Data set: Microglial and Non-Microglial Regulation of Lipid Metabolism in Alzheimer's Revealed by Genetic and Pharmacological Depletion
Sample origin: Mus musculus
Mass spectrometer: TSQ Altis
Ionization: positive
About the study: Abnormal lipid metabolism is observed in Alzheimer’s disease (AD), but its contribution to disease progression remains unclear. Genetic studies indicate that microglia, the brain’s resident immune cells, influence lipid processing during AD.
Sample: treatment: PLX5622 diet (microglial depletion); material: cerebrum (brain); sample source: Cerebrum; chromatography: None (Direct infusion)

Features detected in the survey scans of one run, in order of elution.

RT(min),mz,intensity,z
0.55,728.5,4.4e5,1
0.55,858.6,3.2e5,-
0.55,688.7,2.5e5,-
0.55,926.3,2.3e5,-
0.55,982.3,2.2e5,-
0.55,990.0,2.2e5,-
0.55,937.1,2.2e5,-
0.55,660.2,1.3e5,-
0.56,678.1,3.0e5,-
0.56,909.8,2.7e5,-
0.56,935.4,2.5e5,-
0.56,617.1,2.2e5,-
0.56,976.3,2.0e5,-
0.57,869.2,2.5e5,-
0.57,951.8,2.1e5,-
0.57,929.6,1.8e5,-
0.57,646.8,1.4e5,-
0.59,686.2,3.0e5,-
0.59,933.3,2.5e5,-
0.59,997.5,2.4e5,-
0.59,860.1,2.4e5,-
0.59,717.9,2.2e5,-
0.59,950.8,2.0e5,-
0.59,979.1,1.9e5,-
0.59,623.8,1.3e5,-
0.60,707.8,3.8e5,-
0.60,655.4,2.8e5,-
0.60,826.2,2.6e5,-
0.60,983.2,2.2e5,-
0.60,611.7,1.7e5,-
0.61,914.1,4.8e5,1
0.61,956.2,2.7e5,1
0.61,901.8,2.5e5,-
0.61,917.4,2.5e5,-
0.61,985.0,2.1e5,-
0.61,607.9,1.8e5,-
0.61,609.0,1.7e5,-
0.63,897.2,3.1e5,-
0.63,892.7,2.7e5,-
0.63,859.1,2.6e5,-
0.63,877.8,2.5e5,-
0.63,985.9,2.2e5,-
0.63,977.6,2.2e5,-
0.63,880.9,2.1e5,-
0.63,618.4,1.9e5,-
0.63,917.9,1.8e5,-
0.63,613.6,1.7e5,-
0.63,671.4,1.4e5,-
0.63,659.9,1.3e5,-
0.64,851.9,3.5e5,-
0.64,980.1,2.1e5,-
0.64,921.7,2.0e5,-
0.64,885.1,1.9e5,-
0.64,600.9,1.8e5,-
0.64,619.0,1.6e5,-
0.65,748.7,9.2e5,-
0.65,895.4,3.2e5,-
0.65,687.3,2.8e5,-
0.65,975.4,2.0e5,-
0.65,610.0,1.2e5,-
0.67,726.0,3.1e5,-
0.67,866.3,2.9e5,-
0.67,990.7,2.3e5,-
0.67,633.7,2.0e5,-
0.67,646.0,1.7e5,-
0.67,630.3,1.6e5,-
0.68,885.6,3.9e5,1
0.68,603.1,2.2e5,-
0.68,890.1,2.1e5,-
0.68,934.0,1.9e5,-
0.68,659.0,1.6e5,-
0.69,603.6,4.2e5,-
0.69,883.1,3.8e5,-
0.69,884.7,2.6e5,-
0.69,938.0,2.6e5,1
0.69,879.4,2.4e5,-
0.69,882.3,2.4e5,-
0.69,996.6,2.4e5,-
0.69,872.8,2.4e5,-
0.69,927.4,2.0e5,-
0.69,964.1,2.0e5,-
0.71,651.8,2.9e5,-
0.71,892.5,2.8e5,-
0.71,878.3,2.7e5,-
0.71,688.6,2.6e5,-
0.71,937.3,2.4e5,-
0.71,980.7,2.4e5,-
0.71,931.7,2.4e5,-
0.71,943.1,1.9e5,-
0.71,649.9,1.5e5,-
0.72,986.8,2.6e5,-
0.72,912.4,2.4e5,-
0.72,935.6,2.3e5,-
0.72,985.4,2.3e5,-
0.72,875.2,2.2e5,-
0.72,642.5,2.0e5,-
0.72,691.8,1.7e5,-
0.72,667.9,1.6e5,-
0.72,658.2,1.3e5,-
0.73,746.6,1.1e6,-
0.73,972.9,2.8e5,-
0.73,931.0,2.4e5,-
0.73,687.1,2.4e5,-
0.73,968.4,2.3e5,1
0.73,896.0,2.3e5,-
0.73,918.2,2.1e5,-
0.73,660.7,1.8e5,-
0.73,989.0,1.7e5,-
0.73,643.6,1.5e5,-
0.75,749.8,6.2e5,-
0.75,941.3,3.2e5,-
0.75,978.8,2.4e5,-
0.75,928.9,2.3e5,-
0.75,952.6,2.3e5,-
0.75,926.6,2.3e5,-
0.75,940.2,2.2e5,-
0.75,637.5,2.0e5,-
0.75,641.9,1.9e5,-
0.75,643.3,1.8e5,-
0.75,650.7,1.7e5,-
0.75,610.4,1.7e5,-
0.76,689.1,3.4e5,-
0.76,865.6,3.1e5,-
0.76,654.5,2.9e5,-
0.76,886.3,2.6e5,-
0.76,719.5,2.5e5,-
0.76,967.4,2.2e5,-
0.76,962.1,2.0e5,-
0.76,939.2,1.9e5,-
0.76,620.6,1.5e5,-
0.78,978.1,1.9e5,-
0.78,609.5,1.6e5,-
0.78,608.4,1.2e5,-
0.79,943.3,2.3e5,-
0.79,882.7,2.2e5,-
0.79,951.4,2.0e5,-
0.79,616.0,1.9e5,-
0.80,744.9,3.7e5,-
0.80,878.6,3.3e5,-
0.80,690.7,2.8e5,-
0.80,859.9,2.6e5,-
0.80,729.1,2.5e5,-
0.80,903.9,2.5e5,-
0.80,868.2,2.2e5,-
0.80,908.5,2.1e5,-
0.80,981.7,1.9e5,-
0.80,706.1,1.6e5,-
0.80,635.6,1.6e5,-
0.82,913.5,3.5e5,-
0.82,863.2,2.7e5,-
0.82,707.7,2.7e5,-
0.82,923.1,2.3e5,-
0.82,962.7,2.2e5,-
0.83,881.5,3.2e5,-
0.83,997.9,2.7e5,-
0.83,894.6,2.5e5,-
0.83,997.0,2.3e5,-
0.83,977.0,2.2e5,-
0.83,990.4,2.1e5,-
0.83,671.1,1.9e5,-
0.84,634.3,1.6e5,-
0.84,644.0,1.2e5,-
0.86,946.5,3.3e5,-
0.86,647.6,2.6e5,-
0.86,902.4,2.2e5,-
0.86,686.6,2.1e5,-
0.86,929.8,2.0e5,-
0.86,878.2,1.5e5,-
0.87,909.0,2.6e5,-
0.87,911.3,2.5e5,-
0.87,989.5,2.3e5,-
0.87,950.9,2.3e5,1
0.87,888.2,2.3e5,-
0.87,892.1,2.2e5,-
0.87,960.7,2.2e5,-
0.87,991.9,2.1e5,-
0.87,715.1,2.0e5,-
0.87,656.9,2.0e5,-
0.87,974.5,1.9e5,-
0.87,670.2,1.6e5,-
0.87,663.7,1.4e5,-
0.88,934.4,3.1e5,-
0.88,970.4,2.8e5,-
0.88,899.1,2.5e5,-
0.88,949.9,2.2e5,-
0.90,921.2,2.1e5,-
0.90,615.6,2.0e5,-
0.90,638.4,2.0e5,-
0.91,988.9,2.1e5,-
0.91,939.2,1.7e5,-
0.91,702.2,1.2e5,-
0.91,639.8,1.2e5,-
0.92,874.3,2.6e5,-
0.92,924.6,2.4e5,-
0.92,928.2,2.4e5,1
0.92,887.2,1.8e5,-
0.92,905.0,1.7e5,-
0.94,985.0,2.3e5,-
0.94,981.7,2.0e5,-
0.94,893.0,1.6e5,-
0.94,660.9,1.5e5,-
0.95,852.7,3.4e5,-
0.95,861.0,3.1e5,-
0.95,974.9,2.5e5,-
0.95,947.0,2.0e5,-
0.96,896.7,2.5e5,-
0.96,991.5,2.4e5,-
0.96,677.5,2.0e5,-
0.98,901.0,3.5e5,-
0.98,652.5,3.4e5,-
0.98,721.5,3.0e5,-
0.98,900.2,2.6e5,-
0.98,984.6,2.5e5,-
0.98,906.9,2.3e5,-
0.98,926.8,2.2e5,-
0.98,979.7,2.1e5,-
0.98,980.6,2.1e5,-
0.98,872.9,1.9e5,-
0.98,644.6,1.4e5,-
0.98,635.9,1.3e5,-
0.99,857.4,2.4e5,-
0.99,646.9,2.1e5,-
0.99,978.5,2.0e5,-
0.99,650.1,1.4e5,-
1.00,864.6,4.5e5,-
1.00,908.9,2.4e5,-
1.00,965.6,2.3e5,-
1.00,940.1,2.3e5,-
1.00,937.6,2.2e5,-
1.00,983.6,2.1e5,-
1.00,947.8,2.1e5,-
1.00,961.2,2.1e5,-
1.00,608.0,1.0e5,-
1.02,910.6,2.8e5,-
1.02,938.5,2.2e5,-
1.02,980.1,2.2e5,-
1.02,975.3,2.1e5,-
1.03,746.5,1.1e6,-
1.03,619.0,2.6e5,-
1.03,962.0,2.5e5,-
1.03,985.1,2.4e5,1
1.03,903.4,2.4e5,-
1.03,892.7,2.0e5,-
1.04,995.0,3.3e5,-
1.04,995.6,2.7e5,-
1.04,921.9,2.2e5,-
1.04,605.8,1.5e5,-
1.06,861.4,2.3e5,-
1.06,998.7,2.3e5,-
1.06,988.0,2.1e5,-
1.06,715.8,1.9e5,-
1.06,974.1,1.8e5,-
1.06,905.0,1.7e5,-
1.06,619.5,1.7e5,-
1.06,610.9,1.6e5,-
1.06,648.9,1.3e5,-
1.07,716.2,2.3e5,-
1.07,964.2,2.2e5,-
1.07,998.3,2.2e5,-
1.07,678.5,1.7e5,-
1.07,971.0,1.6e5,-
1.08,714.8,2.4e5,-
1.08,878.0,2.1e5,-
1.08,627.0,2.0e5,-
1.08,889.9,2.0e5,-
1.08,604.0,1.9e5,-
1.08,686.0,1.8e5,-
1.08,989.3,1.8e5,-
1.08,649.6,1.7e5,-
1.08,671.6,1.7e5,-
1.08,625.5,1.6e5,-
1.08,641.8,1.6e5,-
1.08,608.4,1.4e5,-
1.08,658.0,1.3e5,-
1.10,991.4,3.2e5,-
1.11,852.3,4.2e5,-
1.11,894.2,3.0e5,-
1.11,863.1,2.4e5,-
1.11,922.8,1.6e5,-
1.12,709.6,4.9e5,-
1.12,970.0,2.8e5,-
1.12,941.7,2.5e5,-
1.12,719.8,2.5e5,-
1.12,925.0,2.2e5,-
1.12,913.1,2.2e5,-
1.12,947.1,2.0e5,-
1.12,966.0,1.9e5,-
1.12,614.3,1.5e5,-
1.14,880.6,3.7e5,-
1.14,888.2,2.2e5,-
1.14,967.4,2.0e5,-
1.15,826.0,3.2e5,-
1.15,942.7,2.4e5,-
1.15,941.9,2.4e5,-
1.15,932.8,2.2e5,1
1.15,894.8,2.2e5,-
1.15,950.3,2.2e5,1
1.15,645.9,1.9e5,-
1.15,640.6,1.8e5,-
1.16,972.7,2.3e5,-
1.16,997.8,2.1e5,-
1.16,905.4,2.1e5,-
1.18,866.6,4.4e5,-
1.18,677.6,2.0e5,-
1.18,630.7,1.6e5,-
1.19,898.6,3.3e5,-
1.19,902.7,2.9e5,-
1.19,601.0,2.3e5,-
1.19,888.9,2.1e5,-
1.19,940.7,2.1e5,-
1.19,658.6,1.9e5,-
1.19,685.5,1.8e5,-
1.19,655.8,1.7e5,-
1.20,914.0,4.5e5,-
1.20,986.6,2.7e5,1
1.20,873.3,2.5e5,-
1.20,962.7,2.5e5,-
1.20,859.8,2.4e5,-
1.20,994.2,2.3e5,-
1.20,965.3,2.2e5,-
1.20,634.7,1.8e5,-
1.20,636.9,1.7e5,-
1.22,930.1,2.2e5,-
1.22,981.7,2.2e5,-
1.22,933.3,2.1e5,-
1.22,927.0,2.1e5,-
1.22,924.2,2.0e5,-
1.22,958.4,1.9e5,-
1.22,604.6,1.8e5,-
1.22,660.1,1.5e5,-
1.23,989.7,2.6e5,-
1.23,904.8,2.6e5,-
1.23,853.4,2.4e5,-
1.23,925.3,2.4e5,-
1.23,928.3,2.1e5,-
1.23,643.5,1.6e5,-
1.24,666.9,2.0e5,-
1.24,945.1,2.0e5,-
1.24,935.0,1.6e5,-
1.26,689.3,3.8e5,-
1.26,690.4,3.2e5,-
1.26,745.7,3.2e5,-
1.26,931.3,2.2e5,-
1.26,907.1,2.1e5,-
1.26,908.9,2.1e5,-
1.26,644.3,1.7e5,-
1.26,671.0,1.6e5,-
1.26,626.5,1.3e5,-
1.26,612.3,1.3e5,-
1.27,867.7,2.8e5,-
1.27,908.4,2.5e5,-
1.27,894.4,2.4e5,-
1.27,994.7,2.3e5,-
1.27,991.6,2.1e5,-
1.27,988.4,1.8e5,-
1.27,660.3,1.7e5,-
1.27,651.8,1.7e5,-
1.28,957.3,2.4e5,-
1.28,657.5,2.3e5,-
1.28,678.1,2.3e5,-
1.28,620.8,1.2e5,-
1.28,622.8,9.6e4,-
1.30,896.5,3.2e5,-
1.30,878.4,2.5e5,-
1.30,641.4,2.2e5,-
1.30,955.3,2.1e5,-
1.30,985.9,2.1e5,-
1.30,686.5,1.9e5,-
1.30,606.5,1.5e5,-
1.31,631.5,3.8e5,-
1.31,897.4,2.9e5,-
1.31,716.2,2.7e5,-
1.31,917.6,2.6e5,-
1.31,912.0,2.5e5,-
1.31,903.5,2.3e5,-
1.31,976.5,2.2e5,-
1.31,605.4,2.2e5,-
1.31,942.4,2.1e5,-
1.31,936.1,2.1e5,-
1.31,889.3,1.8e5,-
1.32,731.2,5.4e5,-
1.32,898.6,3.6e5,-
1.32,912.7,2.7e5,-
1.32,615.5,2.6e5,-
1.32,911.6,2.4e5,-
1.32,929.8,2.4e5,-
1.32,887.6,2.3e5,-
1.32,978.8,2.1e5,-
1.32,614.3,1.7e5,-
1.32,611.9,1.6e5,-
1.32,607.5,1.5e5,-
1.34,880.2,2.8e5,-
1.34,896.8,2.5e5,-
1.34,933.5,2.5e5,-
1.34,947.6,2.3e5,-
1.34,943.4,2.2e5,-
1.34,960.0,2.2e5,-
1.34,627.5,2.0e5,-
1.34,980.6,1.8e5,-
1.34,883.2,1.7e5,-
